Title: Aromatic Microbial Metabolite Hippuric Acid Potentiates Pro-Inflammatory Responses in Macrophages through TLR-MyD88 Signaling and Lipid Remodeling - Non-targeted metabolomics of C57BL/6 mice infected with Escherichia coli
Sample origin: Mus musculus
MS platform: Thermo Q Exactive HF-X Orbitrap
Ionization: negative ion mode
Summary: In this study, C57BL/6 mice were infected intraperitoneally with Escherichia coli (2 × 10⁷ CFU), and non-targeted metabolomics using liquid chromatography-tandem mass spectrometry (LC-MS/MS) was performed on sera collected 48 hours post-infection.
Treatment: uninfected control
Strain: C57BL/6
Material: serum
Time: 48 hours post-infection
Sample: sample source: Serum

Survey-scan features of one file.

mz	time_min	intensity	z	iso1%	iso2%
237.1132	2.81	8.1e5	-	-	-
429.1767	2.81	7.0e5	-	-	-
113.0355	2.81	6.9e5	-	-	-
132.0452	2.81	6.4e5	-	-	-
111.9471	2.81	5.2e5	-	-	-
212.9039	2.81	5.1e5	-	-	-
211.1064	2.81	4.9e5	-	-	-
79.9558	2.81	3.3e5	-	-	-
207.1025	2.81	3.0e5	-	-	-
131.0366	2.81	2.5e5	-	-	-
103.0036	2.83	1.9e6	-	-	-
80.9651	2.83	9.9e5	-	-	-
404.1926	2.83	4.1e5	-	-	-
319.1316	2.83	4.1e5	-	-	-
138.0559	2.83	4.1e5	-	-	-
210.9943	2.83	3.4e5	-	-	-
733.3519	2.83	2.4e5	-	-	-
110.9756	2.85	2.1e6	-	-	-
75.0100	2.85	1.7e6	-	-	-
211.9782	2.85	1.2e6	-	-	-
75.0105	2.85	9.8e5	-	-	-
75.0040	2.85	6.6e5	-	-	-
731.3359	2.85	6.1e5	-	-	-
212.0141	2.85	5.9e5	-	-	-
421.2362	2.85	2.9e5	-	-	-
167.0460	2.85	2.8e5	-	-	-
172.0615	2.85	2.7e5	-	-	-
93.0183	2.85	2.7e5	-	-	-
116.0797	2.85	2.4e5	-	-	-
193.0618	2.87	3.8e5	-	-	-
75.0119	2.87	2.7e5	-	-	-
95.9801	2.89	7.1e5	-	-	-
243.0775	2.89	3.5e5	-	-	-
208.0285	2.89	2.4e5	-	-	-
86.0248	2.91	4.5e5	-	-	-
103.9988	2.91	3.2e5	-	-	-
159.0661	2.91	2.8e5	-	-	-
453.2817	2.91	2.6e5	-	-	-
460.2594	2.93	1.8e6	-	-	-
263.0594	2.93	7.2e5	-	-	-
